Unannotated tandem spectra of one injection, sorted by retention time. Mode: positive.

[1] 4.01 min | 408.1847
70.0654:5
130.0652:5
158.0589:4
197.1277:18
198.0520:100
199.0545:12
199.1301:18
211.1440:28
212.1471:4

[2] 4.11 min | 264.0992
70.0653:26
91.0542:34
120.0808:32
138.0560:26
169.0561:37
219.0902:100
220.0937:29
245.1272:37
262.0966:35

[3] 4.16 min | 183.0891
91.0540:1
115.0539:24
116.0572:2
129.0687:1
142.0410:1
142.0646:6
151.0462:2
160.0519:2
167.0609:2
168.0677:5
169.0580:2
183.0911:100

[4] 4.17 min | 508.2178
264.1011:40
267.1096:100
268.1123:4

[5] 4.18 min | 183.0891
91.0540:1
115.0537:20
116.0573:2
142.0407:1
142.0645:4
151.0459:1
160.0516:2
167.0605:1
168.0675:5
169.0575:2
183.0909:100

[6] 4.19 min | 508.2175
264.1019:37
267.1097:100
268.1136:4

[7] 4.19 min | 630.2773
245.1286:4
264.1013:100
265.1031:7
386.1622:24
386.6629:13
387.1635:6

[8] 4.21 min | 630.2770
264.1014:100
265.1048:6
386.1613:24
386.6630:10

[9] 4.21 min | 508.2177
264.1015:38
267.1097:100

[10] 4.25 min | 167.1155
95.0603:7
96.0675:10
97.0756:20
111.0550:5
124.0626:20
125.0703:66
126.0750:4
167.1172:100

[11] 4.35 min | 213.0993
70.0655:4
115.0539:6
167.0597:10
195.0909:100
196.0943:14
197.1280:6
211.1436:21
213.1013:38

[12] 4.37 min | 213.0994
70.0656:6
86.0964:4
98.0602:5
115.0539:7
154.0727:4
167.0604:10
185.0694:4
195.0909:100
196.0939:11
197.1277:17
211.1435:36
213.1013:33

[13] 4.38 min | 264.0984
91.0535:6
120.0799:11
133.0751:15
138.0561:6
151.0449:7
160.0512:10
169.0572:15
217.1327:25
245.1277:10
264.1014:100

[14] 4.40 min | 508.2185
245.1281:4
264.1013:44
265.1035:4
267.1096:100

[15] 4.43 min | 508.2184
245.1279:6
264.1012:46
265.1031:5
267.1100:100
386.1620:4

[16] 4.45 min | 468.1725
138.0513:5
148.0370:7
208.0936:6
223.0934:12
245.1272:9
249.1221:8
251.1358:13
291.0942:47
292.0993:7
306.1417:19
404.1792:18
405.1813:6
468.1754:100

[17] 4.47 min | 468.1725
148.0366:5
208.0956:5
212.0357:5
223.0935:9
245.1262:5
249.1196:9
251.1366:8
291.0952:40
292.0973:7
306.1423:21
404.1782:17
468.1769:100

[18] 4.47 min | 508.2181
245.1271:6
264.1013:48
267.1096:100
268.1124:4
386.1629:4

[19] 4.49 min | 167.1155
81.0443:3
95.0601:10
96.0679:9
97.0757:20
111.0545:4
124.0626:23
125.0704:69
126.0745:5
137.0713:3
138.0773:4
167.1174:100

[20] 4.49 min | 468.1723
223.0932:11
245.1279:6
249.1204:11
251.1361:12
264.1025:4
291.0949:45
306.1423:18
404.1795:21
468.1771:100

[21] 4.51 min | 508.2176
245.1281:6
264.1016:48
265.1059:5
267.1101:100
386.1612:5

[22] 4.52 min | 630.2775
264.1016:100
265.1040:5
386.1629:25
386.6641:15

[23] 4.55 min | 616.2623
250.0855:100
251.0879:6
259.0910:26
372.1459:30

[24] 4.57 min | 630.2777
264.1010:100
265.1034:7
386.1622:27
386.6630:12

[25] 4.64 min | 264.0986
70.0650:10
91.0538:8
120.0799:10
138.0572:8
142.0400:7
160.0504:9
169.0550:10
199.0618:11
262.0981:13
264.1011:100

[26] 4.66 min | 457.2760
70.0653:9
120.0803:14
211.1430:4
213.1596:9
217.1330:4
245.1275:100
246.1306:14

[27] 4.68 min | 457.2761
70.0654:8
120.0804:15
154.0728:4
213.1594:9
245.1275:100
246.1316:15

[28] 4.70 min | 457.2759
70.0651:6
120.0804:14
213.1593:8
245.1280:100
246.1312:16

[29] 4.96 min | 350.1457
130.0645:100
131.0679:11
350.1496:11

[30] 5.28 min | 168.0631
94.0652:4
115.0523:3
122.0597:12
125.0711:4
126.0546:20
150.0540:19
168.0648:100

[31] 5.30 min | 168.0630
80.0489:4
94.0648:6
122.0591:15
125.0714:6
126.0544:25
150.0549:16
168.0648:100

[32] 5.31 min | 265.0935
120.0798:3
167.0597:6
185.0708:4
206.0834:53
207.0891:14
208.0968:3
219.0916:10
220.0953:4
235.0866:3
247.0855:15
248.0919:5
265.0966:100

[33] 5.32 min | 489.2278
70.0652:13
136.0752:14
169.1330:20
197.1273:7
243.0870:100
244.0900:14
245.1284:4
247.1437:7
326.1731:6
461.2374:4
489.2344:23

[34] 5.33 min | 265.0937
70.0649:2
167.0599:6
185.0702:4
206.0831:48
207.0889:15
208.0950:2
219.0916:15
220.0963:3
235.0846:4
247.0864:16
248.0918:5
265.0964:100

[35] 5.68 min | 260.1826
98.0602:7
100.0756:100
118.0854:5
218.0800:7
242.1753:8
260.1859:14

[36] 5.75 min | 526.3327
70.0650:5
130.0647:100
131.0680:9
227.1749:5
229.1548:9
300.1697:63
301.1730:12

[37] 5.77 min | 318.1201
86.0972:3
130.0643:3
144.0799:3
157.0776:4
171.0915:13
181.0754:3
182.0840:12
316.1661:5
318.1234:100

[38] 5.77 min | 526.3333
127.0858:4
130.0647:100
131.0679:9
132.0808:5
227.1756:5
229.1539:10
300.1703:60
301.1727:11

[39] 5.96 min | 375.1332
137.0323:6
139.0111:100
153.0263:40
155.0422:30
227.0275:8
257.0736:65
258.0769:5
271.0901:5
375.1364:4

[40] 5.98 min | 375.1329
139.0108:100
153.0264:32
155.0422:23
227.0265:4
257.0741:46
258.0771:5

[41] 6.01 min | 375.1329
137.0311:4
139.0108:100
153.0264:36
155.0421:23
227.0270:6
257.0734:44
258.0766:5

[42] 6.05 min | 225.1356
86.0963:8
181.0748:5
182.0827:100
183.0870:20
225.1381:92

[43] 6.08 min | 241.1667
91.0546:12
124.1120:4
185.1060:5
186.1129:8
224.1279:15
241.1696:100

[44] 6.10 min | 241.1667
91.0545:14
124.1116:6
185.1066:14
186.1144:10
224.1266:14
241.1696:100

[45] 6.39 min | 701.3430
70.0650:27
120.0799:8
126.0547:8
127.0858:10
154.0498:6
155.0813:29
183.1486:5
229.1544:100
230.1575:9
255.1134:7
273.1224:8
286.1757:22
383.2285:99
384.2314:20
683.3373:24
684.3378:12

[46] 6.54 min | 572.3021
70.0651:42
120.0812:5
127.0865:8
155.0814:20
183.1494:5
197.0912:16
217.1331:8
229.1540:100
230.1571:13
286.1755:9
316.1650:7
344.1612:10
360.1917:5
383.2285:52
384.2286:10
572.3089:8

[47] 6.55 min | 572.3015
70.0654:45
127.0860:8
155.0804:17
183.1488:5
197.0926:16
217.1325:11
229.1538:100
230.1575:11
286.1757:8
316.1648:5
344.1601:10
383.2292:61
384.2310:12
572.3084:8

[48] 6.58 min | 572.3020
70.0653:40
127.0870:5
155.0813:12
183.1490:5
197.0914:17
217.1325:11
229.1544:100
230.1586:11
286.1753:5
316.1653:9
344.1603:11
383.2285:29
384.2326:4
572.3101:6

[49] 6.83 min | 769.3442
233.1284:5
672.3021:6
769.3521:100

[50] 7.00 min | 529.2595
70.0654:11
130.0648:11
227.1172:100
228.1203:15
229.1544:18
255.1123:74
256.1158:13
283.1068:48
284.1099:7
380.1605:19
393.1616:6
511.2536:6

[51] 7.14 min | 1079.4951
251.1359:4
255.1128:5
283.1073:4
533.2376:11
551.2473:100
552.2503:27
553.2512:5
1079.5050:33

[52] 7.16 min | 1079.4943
251.1357:4
255.1124:6
283.1070:4
533.2366:12
551.2476:100
552.2505:27
553.2520:5
1079.5034:31

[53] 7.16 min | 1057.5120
227.1173:11
229.1545:27
255.1121:100
256.1153:15
283.1071:77
284.1104:11
380.1605:19
511.2545:63
512.2575:18
529.2659:5

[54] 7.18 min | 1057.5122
227.1174:11
229.1541:25
255.1123:100
256.1156:15
283.1071:67
284.1104:10
380.1603:19
381.1636:4
511.2547:64
512.2587:19
529.2652:6

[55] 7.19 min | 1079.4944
251.1356:5
255.1118:5
533.2378:13
551.2472:100
552.2502:31
553.2540:5
1079.5051:38

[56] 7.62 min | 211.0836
115.0541:3
140.0490:2
166.0649:2
167.0600:11
168.0662:4
169.0754:52
170.0786:7
185.0709:2
192.0679:3
193.0754:44
194.0784:7
211.0858:100

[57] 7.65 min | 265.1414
102.0549:73
110.9747:50
140.0008:100
158.0115:64

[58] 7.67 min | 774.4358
140.0017:22
266.1061:24
282.1360:16
284.1165:95
285.1192:13
300.1479:14
302.1275:75
318.1576:10
320.1380:39
338.1268:16
356.1364:17
367.1552:8
511.2686:44
512.2717:10
527.2992:12
529.2787:100
530.2819:32
531.2823:9

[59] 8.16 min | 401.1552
91.0544:8
119.0489:100
120.0526:7
167.0601:14
185.0698:10
195.0553:7
213.0646:9
248.1203:6
265.1067:4
266.1287:35
267.1323:13
294.1238:12
295.1258:5
399.1648:4
401.1593:6

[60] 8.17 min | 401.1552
81.0333:5
91.0541:9
119.0487:100
120.0526:8
167.0600:22
168.0622:4
185.0709:17
195.0551:9
213.0665:8
248.1175:9
265.1069:6
266.1283:53
267.1310:18
294.1223:15
295.1260:6
399.1655:5

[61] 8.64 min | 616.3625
70.0660:6
119.0490:4
167.1174:7
251.1363:5
293.1472:12
348.1922:9
360.2249:24
406.2319:19
444.2417:5
503.2835:21
504.2852:5
616.3666:100

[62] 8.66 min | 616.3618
70.0648:6
119.0494:11
167.1178:9
251.1362:9
293.1473:12
305.1462:5
348.1884:9
360.2269:30
361.2312:7
406.2324:19
459.2595:6
503.2853:26
504.2918:6
515.2834:6
616.3674:100

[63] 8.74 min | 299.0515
123.0069:5
145.0288:6
181.0117:23
299.0551:100

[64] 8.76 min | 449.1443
83.0491:20
151.0148:7
163.0143:16
175.0145:8
227.0458:5
337.0232:37
338.0278:5
393.0857:100
394.0887:16
449.1486:17

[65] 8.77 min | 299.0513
91.0546:4
123.0075:6
145.0275:7
147.0439:4
181.0126:20
269.0443:4
271.0595:5
297.1240:5
299.0542:100

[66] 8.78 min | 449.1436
83.0490:33
91.0540:7
98.9837:5
147.1159:7
151.0152:13
163.0150:26
175.0149:11
227.0461:7
337.0242:51
338.0263:6
393.0856:100
394.0908:13
449.1481:24

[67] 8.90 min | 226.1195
91.0543:100
92.0579:10
169.0757:30
181.0990:5
206.0831:45
207.0907:40
208.0940:8
226.1211:25

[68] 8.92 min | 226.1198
91.0540:100
92.0574:10
148.0764:5
169.0751:25
181.0995:5
206.0833:43
207.0905:36
208.0931:6
226.1216:19

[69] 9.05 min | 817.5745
355.2627:26
356.2652:6
373.2735:9
409.1617:100
410.1664:22
817.5811:4

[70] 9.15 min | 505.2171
105.0696:100
106.0732:7
119.0488:47
265.1059:10

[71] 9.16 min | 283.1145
91.0544:10
119.0489:100
120.0524:10
147.0632:5

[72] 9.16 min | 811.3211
409.1624:100
410.1656:21
425.1570:28
426.1606:7

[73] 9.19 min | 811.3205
409.1622:100
410.1660:21
425.1556:31
426.1599:7

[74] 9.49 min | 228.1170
140.0383:14
158.0484:12
208.1073:24
217.1125:100
226.1180:13

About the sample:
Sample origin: Burkholderia
Instrument: impact
Medium: LB
Extract: ethyl acetate
Time: 48 h
Study: Burkholderia trimethoprim LB
Accession: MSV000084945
